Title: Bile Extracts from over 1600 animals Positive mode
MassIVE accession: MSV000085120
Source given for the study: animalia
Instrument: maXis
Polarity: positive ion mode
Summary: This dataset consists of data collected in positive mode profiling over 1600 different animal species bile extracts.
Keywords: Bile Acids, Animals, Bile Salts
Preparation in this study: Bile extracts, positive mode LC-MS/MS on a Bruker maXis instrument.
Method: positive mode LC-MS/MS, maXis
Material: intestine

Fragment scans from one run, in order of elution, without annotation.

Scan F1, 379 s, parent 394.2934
strong (>30%): 394.2966 376.2821 362.3134 310.2357 292.2262
medium (5-30%): 377.2829 363.3181 346.2724 336.2978 311.2374 293.2291 291.2802 274.2134 138.0925 129.0912 126.0903 114.0660 108.0776

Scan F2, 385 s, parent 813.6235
strong (>30%): 405.2608 371.2928 184.0734
medium (5-30%): 434.2858 433.2932 427.2394 406.2609 373.2348 372.2982 351.2543 341.2088 201.1634 175.1486
weak (<5%): 339.2646 289.2155 221.1477 195.1374 161.1333

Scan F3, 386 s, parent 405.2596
strong (>30%): 376.3297 374.3145 373.2319 341.2069
medium (5-30%): 405.2579 389.3518 375.3203 374.2404 350.3159 342.2089 201.0880
weak (<5%): 403.3636 358.2096 351.3180 152.0850

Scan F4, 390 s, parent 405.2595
strong (>30%): 405.2612 387.2479 376.3280 375.3196 374.3162 341.2065
medium (5-30%): 403.3487 389.3566 388.2440 376.2766 374.2478 373.2302 350.3161 348.3040 342.2116 184.0719 153.0392 137.0442

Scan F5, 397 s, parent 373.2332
strong (>30%): 373.2319
medium (5-30%): 371.3445 371.3049 331.2597 324.3628 201.1648 184.0775 176.1409 175.1473 161.1263 155.0861 149.1356 147.1174 135.1187 133.0973 131.0861 105.0649 95.0869

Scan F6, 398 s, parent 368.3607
strong (>30%): 336.3359
medium (5-30%): 368.3589 366.3352 365.3327 337.3376 308.3171 307.3058
weak (<5%): 280.2958 266.2837

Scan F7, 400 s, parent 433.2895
strong (>30%): 433.2895
medium (5-30%): 402.3456 332.1940 331.1880
weak (<5%): 431.3639 431.2424 416.3577 403.3586 402.2525 401.2597 400.3286 349.1920 337.3110 336.3033 333.1989 204.1116 184.0750 161.0623

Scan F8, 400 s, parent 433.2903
strong (>30%): 433.2894
medium (5-30%): 402.3443 332.1960 331.1886
weak (<5%): 431.3819 431.3252 431.2713 416.3727 415.2846 408.3121 403.3591 391.2772 349.1956 336.2825 333.1943 324.2502 184.0747 161.0544

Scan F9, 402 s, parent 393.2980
strong (>30%): 391.3657 363.3564 362.3528 345.2349 277.1765 261.1863 193.1221 191.1056 184.0741 135.1179
medium (5-30%): 390.3390 177.1284 151.0739 149.0970 137.0544 121.1026 109.0608 98.9881

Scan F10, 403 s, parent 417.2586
strong (>30%): 417.2597 319.1842 318.1786 147.0418
medium (5-30%): 415.3240 401.2668 388.3291 385.3573 364.3264 320.1530 237.1385 223.1332 205.1238 204.1109 184.0731 165.0610 159.1196 109.0996

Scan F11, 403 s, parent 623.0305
strong (>30%): 623.0300 540.0074 322.2687
medium (5-30%): 558.0167 541.0063 477.9917 475.9957 455.9850 415.9750 413.9757 393.9712 351.9650 331.9558 323.2747 321.2369 184.0730
weak (<5%): 323.2116 289.9450

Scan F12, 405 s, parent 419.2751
strong (>30%): 417.3832 417.2578 390.3473 388.3337 319.1831 318.1792 184.0735 147.0430
medium (5-30%): 417.3517 401.2709 389.3356 388.2818 364.3362 350.3151 320.1892 237.1516 223.1311 169.0972

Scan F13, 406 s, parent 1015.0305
strong (>30%): 407.1643 204.0858
medium (5-30%): 570.2216 569.2182 508.4704 408.1709 367.1420 366.1399 205.0879 186.0746 144.0622
weak (<5%): 772.2973 509.4702 187.0796 168.0636 138.0515 126.0518

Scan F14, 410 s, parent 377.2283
strong (>30%): 375.3715 347.2642 343.2166 184.0707 179.1433 177.1298 169.0970 165.0884 159.1185 157.0992 145.1003 143.0886 139.0721 133.1005 131.0831 119.0846 117.0673 95.0840

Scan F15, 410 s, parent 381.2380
strong (>30%): 379.2840 347.2556 209.1520 181.1581 177.1258 165.0890 139.0746 135.0778
medium (5-30%): 379.3516 378.3492 350.3472 291.1953 191.1422 181.1210 179.1424 149.1273 135.1142 107.0862

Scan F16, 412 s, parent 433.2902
strong (>30%): 433.2892 369.2366
medium (5-30%): 403.3474 402.3456 402.2710 401.2636 378.3456 370.2416
weak (<5%): 371.2477 229.1196

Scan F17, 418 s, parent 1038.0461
strong (>30%): 407.1628 204.0861
medium (5-30%): 772.2985 572.5231 569.2198 408.1659 367.1424 366.1373 205.0904 186.0756 144.0643 138.0555 126.0549
weak (<5%): 573.5241 570.2220 554.5103

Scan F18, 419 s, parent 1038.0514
strong (>30%): 407.1627 204.0856
medium (5-30%): 772.2983 572.5173 569.2173 408.1664 366.1356 205.0878 186.0746 144.0648
weak (<5%): 573.5234 570.2223 367.1385 126.0545

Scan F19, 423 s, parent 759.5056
strong (>30%): 391.2437 184.0714
medium (5-30%): 757.4650 416.2772 413.3205 410.2415 409.2248 393.2423 392.3095 392.2486 388.2484 387.2492 370.3009 369.2970 369.2425 338.2706 337.2714 185.0741

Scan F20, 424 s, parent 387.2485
strong (>30%): 387.2488
medium (5-30%): 317.1679 184.0737 153.0934 137.0629
weak (<5%): 385.3332 385.2378 385.2146 368.3379 366.3192 277.1824 231.1672 200.1523 185.0713 157.1030 149.1273 145.0896 111.0444

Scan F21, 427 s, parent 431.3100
strong (>30%): 431.3108
medium (5-30%): 429.4125 401.2513 369.2420 332.2162 331.2090 184.0704 146.0565
weak (<5%): 415.2812 402.3441 402.2756 370.2365 361.2696 348.2629 146.0367 137.0420 132.0848 105.0726

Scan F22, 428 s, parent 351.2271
strong (>30%): 349.2717 333.2882 293.2057 180.1474 179.1432 123.0795
medium (5-30%): 349.2281 349.1952 334.2915 319.2170 305.2621 249.1939 248.1987 167.0703 165.1274 136.0837 109.0633 107.0870

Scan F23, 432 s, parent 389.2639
strong (>30%): 389.2628 357.2367 184.0718
medium (5-30%): 387.2456 372.2531 371.2642 361.2684 359.2896 358.2393 358.2030 343.1994 193.1508 150.1291 146.0718 145.0979 137.0427 135.1184 120.0725

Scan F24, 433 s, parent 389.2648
strong (>30%): 184.0712
medium (5-30%): 389.2600 387.3730 387.2536 371.2506 370.3438 357.2468 193.1564 185.0715 179.1403 177.0899 151.1182 150.1263 133.1017 126.0481 124.9989
weak (<5%): 173.1262 109.1012

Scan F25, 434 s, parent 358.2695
strong (>30%): 358.2657
medium (5-30%): 356.3353 356.2849 340.3535 339.3020 221.1607 184.0795 175.1075 163.1441 141.0658 137.0596 135.0801 125.0461 121.0974 109.0987 107.0856 105.0658 95.0828

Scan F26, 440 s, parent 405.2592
strong (>30%): 405.2577 333.1997 332.1926 147.0420
medium (5-30%): 403.2853 390.2852 386.2756 385.2643 371.2423 334.2030 259.1639 251.1629 237.1451 184.0758 177.0884 176.0801 148.0439
weak (<5%): 252.1645

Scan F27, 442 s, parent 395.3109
strong (>30%): 395.3107 184.0730
medium (5-30%): 393.2945 393.2639 377.2730 362.2327 343.1938 264.2643 209.1463 198.1313 184.0461 161.1317 159.1188 135.0761 131.0896 121.0659 119.0812 95.0816

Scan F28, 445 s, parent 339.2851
strong (>30%): 339.2874 320.2936
medium (5-30%): 337.2644 321.2979 294.2832 292.2984 263.1988 194.1526 152.1089 138.0891 133.0975 121.1005 112.0755 109.0623 105.0720 100.0697 96.0820 95.0843

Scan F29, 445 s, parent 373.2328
strong (>30%): 373.2300
medium (5-30%): 184.0736 119.0851
weak (<5%): 358.3398 357.2739 215.1833 211.1393 197.1367 189.1595 186.1311 183.1068 179.1148 161.1393 147.1086 147.0683 145.1042 121.1021 109.0979

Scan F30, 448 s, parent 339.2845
strong (>30%): 339.2876
medium (5-30%): 337.2657 331.2090 321.3125 320.2917 320.2462 263.2011 187.1476 152.1084 138.0901 100.0774
weak (<5%): 313.2138 265.1743 231.1737 180.1481 179.0851 154.1290 95.0579
